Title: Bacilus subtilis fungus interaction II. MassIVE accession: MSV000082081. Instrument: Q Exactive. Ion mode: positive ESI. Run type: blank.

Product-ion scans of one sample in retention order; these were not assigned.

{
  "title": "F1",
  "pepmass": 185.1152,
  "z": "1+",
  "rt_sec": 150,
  "peaks": [[84.9598,81],[102.9704,21],[116.9718,4],[120.9809,8],[125.9863,6],[143.9970,15],[162.0078,13],[185.1150,100]]
}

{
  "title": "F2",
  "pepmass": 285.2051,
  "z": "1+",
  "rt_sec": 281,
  "peaks": [[81.0700,10],[83.0858,15],[85.0648,4],[93.0697,7],[95.0855,18],[97.0649,4],[107.0859,6],[109.1010,8],[111.0808,13],[113.0595,9],[119.0856,9],[121.1010,10],[123.0804,3],[125.0960,4],[137.0962,11],[139.1118,8],[147.1169,6],[231.1750,4],[249.1854,28],[262.1390,8],[267.1954,30],[285.2033,100]]
}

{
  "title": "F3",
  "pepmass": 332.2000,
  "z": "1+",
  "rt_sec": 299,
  "peaks": [[81.0702,4],[95.0855,5],[105.0335,8],[135.0804,5],[139.0556,15],[149.0599,100],[179.0867,7],[181.0654,7],[187.1476,9],[215.1435,6],[223.0641,5],[229.1584,4],[239.1077,4],[247.1693,12],[257.1534,4],[275.1639,22],[295.1707,12],[332.2014,22]]
}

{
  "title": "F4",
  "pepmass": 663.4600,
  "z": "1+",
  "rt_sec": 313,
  "peaks": [[327.0780,27],[383.1412,41],[439.2036,66],[495.2662,100],[551.3286,59],[607.3916,35],[663.4567,8]]
}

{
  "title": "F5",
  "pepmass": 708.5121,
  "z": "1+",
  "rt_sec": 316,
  "peaks": [[299.2584,24],[327.0774,13],[365.1355,49],[366.1392,43],[383.1411,30],[439.2031,63],[495.2661,100],[551.3276,54],[607.3910,58],[663.4539,46]]
}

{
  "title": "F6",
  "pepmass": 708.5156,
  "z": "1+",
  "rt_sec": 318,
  "peaks": [[299.2578,19],[327.0765,15],[383.1405,28],[439.2034,61],[495.2658,100],[551.3282,60],[607.3914,68],[663.4520,53]]
}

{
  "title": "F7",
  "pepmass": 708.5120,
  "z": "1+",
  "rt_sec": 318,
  "peaks": [[299.2582,15],[327.0793,11],[383.1418,26],[439.2035,55],[495.2661,100],[551.3280,58],[607.3914,67],[663.4546,47]]
}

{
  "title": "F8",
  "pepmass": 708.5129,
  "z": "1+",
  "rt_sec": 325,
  "peaks": [[299.2579,8],[327.0787,12],[383.1407,29],[439.2036,46],[495.2660,100],[497.2727,6],[551.3287,55],[607.3918,57],[663.4545,43]]
}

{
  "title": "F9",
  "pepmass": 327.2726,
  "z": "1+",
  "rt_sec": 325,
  "peaks": [[77.0056,18],[95.0160,100],[118.0321,5],[286.3102,18],[310.3099,20],[327.2737,28]]
}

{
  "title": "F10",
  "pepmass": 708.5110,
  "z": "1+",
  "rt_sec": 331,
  "peaks": [[327.0775,10],[383.1409,29],[439.2034,55],[495.2661,100],[551.3286,50],[607.3919,54],[663.4542,39]]
}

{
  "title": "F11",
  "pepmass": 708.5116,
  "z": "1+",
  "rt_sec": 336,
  "peaks": [[327.0771,11],[383.1405,27],[439.2036,55],[495.2664,100],[497.2729,5],[551.3287,47],[607.3915,47],[609.3962,5],[663.4549,37]]
}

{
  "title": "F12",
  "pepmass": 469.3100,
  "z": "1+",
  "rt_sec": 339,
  "peaks": [[95.0855,48],[98.0416,42],[187.0378,100],[215.0904,87],[287.2372,64],[428.2456,68]]
}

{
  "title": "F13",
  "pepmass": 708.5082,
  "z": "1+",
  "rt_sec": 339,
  "peaks": [[327.0783,10],[383.1399,37],[439.2047,60],[495.2662,100],[551.3272,49],[552.3295,4],[607.3925,54],[663.4532,46]]
}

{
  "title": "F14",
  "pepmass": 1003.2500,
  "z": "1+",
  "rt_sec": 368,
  "peaks": [[91.0574,66],[93.0541,12],[167.0556,18],[225.0433,11],[285.0087,19],[286.0085,9],[287.0072,17],[299.0609,24],[300.0613,19],[301.0586,25],[302.0595,10],[355.0716,16],[356.0700,23],[357.0681,31],[358.0684,17],[359.0288,11],[359.0670,9],[360.0289,12],[361.0276,19],[362.0288,14],[431.0884,10],[1003.2437,100]]
}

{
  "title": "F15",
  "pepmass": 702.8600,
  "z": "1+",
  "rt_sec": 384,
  "peaks": [[90.9766,33],[158.9642,53],[226.9517,100],[362.9264,16]]
}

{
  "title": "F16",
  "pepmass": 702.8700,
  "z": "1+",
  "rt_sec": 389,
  "peaks": [[90.9767,31],[158.9642,49],[226.9517,100],[294.9393,5],[362.9263,18]]
}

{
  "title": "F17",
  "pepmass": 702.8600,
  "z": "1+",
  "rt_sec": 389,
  "peaks": [[90.9767,34],[158.9643,45],[226.9518,100],[362.9271,18],[430.9121,5]]
}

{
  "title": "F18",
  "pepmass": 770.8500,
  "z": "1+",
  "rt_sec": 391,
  "peaks": [[90.9767,30],[158.9643,46],[226.9517,100],[362.9262,24],[430.9155,12]]
}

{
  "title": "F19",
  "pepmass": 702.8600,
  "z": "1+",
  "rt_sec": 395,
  "peaks": [[90.9767,44],[158.9642,55],[226.9517,100],[362.9265,18],[430.9147,5]]
}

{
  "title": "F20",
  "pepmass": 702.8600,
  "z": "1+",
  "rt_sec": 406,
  "peaks": [[90.9767,35],[158.9642,49],[226.9518,100],[294.9378,6],[362.9268,18],[430.9156,6]]
}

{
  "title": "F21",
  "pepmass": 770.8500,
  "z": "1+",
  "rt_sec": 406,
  "peaks": [[90.9767,36],[158.9642,51],[226.9517,100],[362.9269,19],[430.9135,9]]
}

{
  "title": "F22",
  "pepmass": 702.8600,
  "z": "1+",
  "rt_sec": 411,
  "peaks": [[90.9767,41],[158.9643,57],[226.9518,100],[294.9387,4],[362.9265,21],[430.9138,6]]
}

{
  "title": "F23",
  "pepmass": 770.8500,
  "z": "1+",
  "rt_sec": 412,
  "peaks": [[90.9767,41],[158.9642,55],[226.9517,100],[362.9267,27],[430.9142,13]]
}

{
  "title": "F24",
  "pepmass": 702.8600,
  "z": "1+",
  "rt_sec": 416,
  "peaks": [[90.9766,40],[158.9642,52],[226.9517,100],[294.9371,5],[362.9261,22],[430.9126,5]]
}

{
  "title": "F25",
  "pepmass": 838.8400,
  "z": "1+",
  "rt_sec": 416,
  "peaks": [[90.9767,31],[158.9643,53],[226.9517,100],[362.9266,26],[430.9157,22]]
}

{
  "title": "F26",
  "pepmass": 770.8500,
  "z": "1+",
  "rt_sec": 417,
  "peaks": [[90.9767,35],[158.9642,52],[226.9517,100],[362.9264,23],[430.9146,14]]
}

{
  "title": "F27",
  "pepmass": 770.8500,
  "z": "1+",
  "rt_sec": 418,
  "peaks": [[90.9767,34],[158.9641,55],[226.9516,100],[294.9377,5],[362.9267,23],[430.9135,12]]
}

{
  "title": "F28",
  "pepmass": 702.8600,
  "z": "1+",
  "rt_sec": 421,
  "peaks": [[90.9766,32],[158.9642,46],[226.9517,100],[294.9373,5],[362.9265,19]]
}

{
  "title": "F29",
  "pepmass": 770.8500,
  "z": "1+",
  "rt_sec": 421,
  "peaks": [[90.9767,34],[158.9641,44],[226.9517,100],[294.9388,5],[362.9264,21],[430.9134,10]]
}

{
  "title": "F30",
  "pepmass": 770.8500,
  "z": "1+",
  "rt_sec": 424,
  "peaks": [[90.9767,34],[158.9642,55],[226.9517,100],[294.9385,5],[362.9265,21],[430.9155,11]]
}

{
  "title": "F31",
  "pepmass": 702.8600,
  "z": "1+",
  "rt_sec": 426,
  "peaks": [[90.9767,32],[158.9641,48],[226.9516,100],[294.9375,5],[362.9269,22],[430.9146,5]]
}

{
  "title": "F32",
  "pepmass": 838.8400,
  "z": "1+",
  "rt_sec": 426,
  "peaks": [[90.9766,32],[158.9641,49],[226.9516,100],[294.9384,5],[362.9272,23],[430.9125,17]]
}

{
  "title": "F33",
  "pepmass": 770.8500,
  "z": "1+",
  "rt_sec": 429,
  "peaks": [[90.9767,38],[158.9642,52],[226.9516,100],[294.9381,6],[362.9261,21],[430.9145,8]]
}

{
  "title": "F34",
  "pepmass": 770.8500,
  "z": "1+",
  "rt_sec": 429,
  "peaks": [[90.9766,38],[158.9641,54],[226.9516,100],[294.9371,5],[362.9273,22],[430.9140,12]]
}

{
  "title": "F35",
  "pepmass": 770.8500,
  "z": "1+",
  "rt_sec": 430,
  "peaks": [[90.9767,33],[158.9643,52],[226.9518,100],[294.9388,4],[362.9271,22],[430.9141,10]]
}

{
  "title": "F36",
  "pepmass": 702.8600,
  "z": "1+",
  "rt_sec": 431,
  "peaks": [[90.9766,39],[158.9642,52],[226.9517,100],[294.9375,5],[362.9266,23],[430.9097,5]]
}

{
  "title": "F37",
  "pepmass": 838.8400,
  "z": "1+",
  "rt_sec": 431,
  "peaks": [[90.9766,26],[158.9640,48],[226.9516,100],[362.9265,25],[430.9127,16]]
}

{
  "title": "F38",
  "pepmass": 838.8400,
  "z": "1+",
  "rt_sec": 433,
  "peaks": [[90.9766,31],[158.9642,43],[226.9516,100],[362.9264,24],[430.9138,20]]
}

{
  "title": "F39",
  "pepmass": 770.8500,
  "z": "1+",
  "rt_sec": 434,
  "peaks": [[90.9767,35],[158.9642,47],[226.9517,100],[362.9264,20],[430.9140,8]]
}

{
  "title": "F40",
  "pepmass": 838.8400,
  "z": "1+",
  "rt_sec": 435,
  "peaks": [[90.9768,31],[158.9642,48],[226.9517,100],[362.9267,25],[430.9137,20]]
}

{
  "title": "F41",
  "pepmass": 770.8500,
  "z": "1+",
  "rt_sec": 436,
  "peaks": [[90.9767,32],[158.9642,54],[226.9517,100],[294.9393,4],[362.9267,22],[430.9142,10]]
}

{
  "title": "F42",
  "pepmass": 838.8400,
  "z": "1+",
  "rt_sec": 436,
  "peaks": [[90.9767,27],[158.9644,42],[226.9518,100],[294.9393,5],[362.9268,25],[430.9140,17]]
}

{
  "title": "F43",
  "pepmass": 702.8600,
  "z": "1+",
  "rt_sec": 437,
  "peaks": [[90.9767,36],[158.9642,51],[226.9517,100],[362.9266,16],[430.9147,4]]
}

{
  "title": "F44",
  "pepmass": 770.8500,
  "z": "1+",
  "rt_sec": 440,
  "peaks": [[90.9767,33],[158.9642,50],[226.9518,100],[294.9387,4],[362.9271,22],[430.9140,12]]
}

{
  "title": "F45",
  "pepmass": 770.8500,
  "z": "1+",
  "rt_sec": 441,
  "peaks": [[90.9767,27],[158.9642,41],[226.9518,100],[362.9268,17],[430.9148,13]]
}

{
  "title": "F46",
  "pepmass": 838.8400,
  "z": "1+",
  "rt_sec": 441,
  "peaks": [[90.9767,25],[158.9642,43],[226.9517,100],[362.9273,21],[430.9145,17]]
}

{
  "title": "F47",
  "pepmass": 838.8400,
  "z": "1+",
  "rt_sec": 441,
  "peaks": [[90.9766,26],[158.9641,40],[226.9516,100],[294.9394,6],[362.9268,26],[430.9135,17]]
}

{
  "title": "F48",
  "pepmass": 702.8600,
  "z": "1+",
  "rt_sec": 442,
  "peaks": [[90.9766,37],[158.9642,51],[226.9516,100],[294.9387,5],[362.9264,19],[430.9124,4]]
}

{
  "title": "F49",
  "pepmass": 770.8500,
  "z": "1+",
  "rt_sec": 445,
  "peaks": [[90.9768,37],[158.9642,49],[226.9517,100],[294.9378,5],[362.9270,27],[430.9133,11]]
}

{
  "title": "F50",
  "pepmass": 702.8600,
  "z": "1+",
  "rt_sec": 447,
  "peaks": [[90.9767,37],[158.9642,53],[226.9518,100],[294.9385,8],[362.9268,20],[430.9141,6]]
}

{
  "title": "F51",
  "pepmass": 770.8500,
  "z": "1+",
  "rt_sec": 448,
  "peaks": [[90.9767,29],[158.9642,48],[226.9517,100],[362.9267,20],[430.9127,13]]
}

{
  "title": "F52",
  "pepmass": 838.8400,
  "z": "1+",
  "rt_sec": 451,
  "peaks": [[90.9766,25],[158.9642,42],[226.9516,100],[294.9382,5],[362.9265,24],[430.9126,20]]
}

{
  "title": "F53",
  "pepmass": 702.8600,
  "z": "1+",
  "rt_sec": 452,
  "peaks": [[90.9767,42],[158.9642,59],[226.9518,100],[294.9362,5],[362.9265,20],[430.9139,5]]
}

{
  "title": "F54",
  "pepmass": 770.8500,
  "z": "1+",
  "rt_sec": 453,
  "peaks": [[90.9767,34],[158.9642,49],[226.9518,100],[362.9263,23],[430.9162,9]]
}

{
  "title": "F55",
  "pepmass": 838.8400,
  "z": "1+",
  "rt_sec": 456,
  "peaks": [[90.9767,29],[158.9642,50],[226.9516,100],[294.9379,5],[362.9268,31],[430.9145,20]]
}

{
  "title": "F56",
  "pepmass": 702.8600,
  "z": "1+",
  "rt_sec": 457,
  "peaks": [[90.9767,39],[158.9642,53],[226.9517,100],[294.9383,5],[362.9267,22],[430.9124,5]]
}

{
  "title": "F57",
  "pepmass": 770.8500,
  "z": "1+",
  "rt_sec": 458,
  "peaks": [[90.9767,37],[158.9642,48],[226.9517,100],[294.9391,4],[362.9268,22],[430.9127,12]]
}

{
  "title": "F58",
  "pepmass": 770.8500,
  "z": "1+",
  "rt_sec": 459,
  "peaks": [[90.9767,38],[158.9642,57],[226.9518,100],[294.9371,5],[362.9268,22],[430.9138,10]]
}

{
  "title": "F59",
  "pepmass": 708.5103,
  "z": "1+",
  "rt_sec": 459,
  "peaks": [[200.9523,16],[327.0777,8],[336.9276,5],[383.1407,27],[439.2036,48],[495.2661,100],[496.2673,5],[497.2694,6],[551.3289,53],[553.3348,5],[607.3916,55],[609.3973,5],[663.4546,39],[665.4636,5]]
}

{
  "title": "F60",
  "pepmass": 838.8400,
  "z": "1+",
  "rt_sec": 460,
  "peaks": [[90.9767,26],[158.9642,44],[226.9518,100],[294.9378,4],[362.9268,26],[430.9135,22]]
}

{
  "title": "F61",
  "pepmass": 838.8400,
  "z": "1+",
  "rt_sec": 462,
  "peaks": [[90.9767,30],[158.9642,46],[226.9518,100],[294.9385,5],[362.9267,26],[430.9141,18]]
}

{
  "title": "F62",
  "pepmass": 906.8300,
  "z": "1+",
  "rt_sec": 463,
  "peaks": [[90.9767,29],[158.9642,45],[226.9518,100],[294.9384,4],[362.9268,23],[430.9141,21]]
}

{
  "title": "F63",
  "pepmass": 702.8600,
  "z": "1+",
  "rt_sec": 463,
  "peaks": [[90.9767,33],[158.9642,45],[226.9518,100],[294.9383,5],[362.9266,22],[430.9132,5]]
}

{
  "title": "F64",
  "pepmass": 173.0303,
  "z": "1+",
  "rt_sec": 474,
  "peaks": [[90.9033,13],[99.0033,10],[122.0193,63],[131.9299,11],[132.0036,20],[149.9406,33],[150.0143,100]]
}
